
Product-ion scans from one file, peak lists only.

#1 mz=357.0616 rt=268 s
m/z	269.0799	281.0442	313.0711	311.0558	314.0721	357.0609
rel. int.	100	79	67	59	17	4
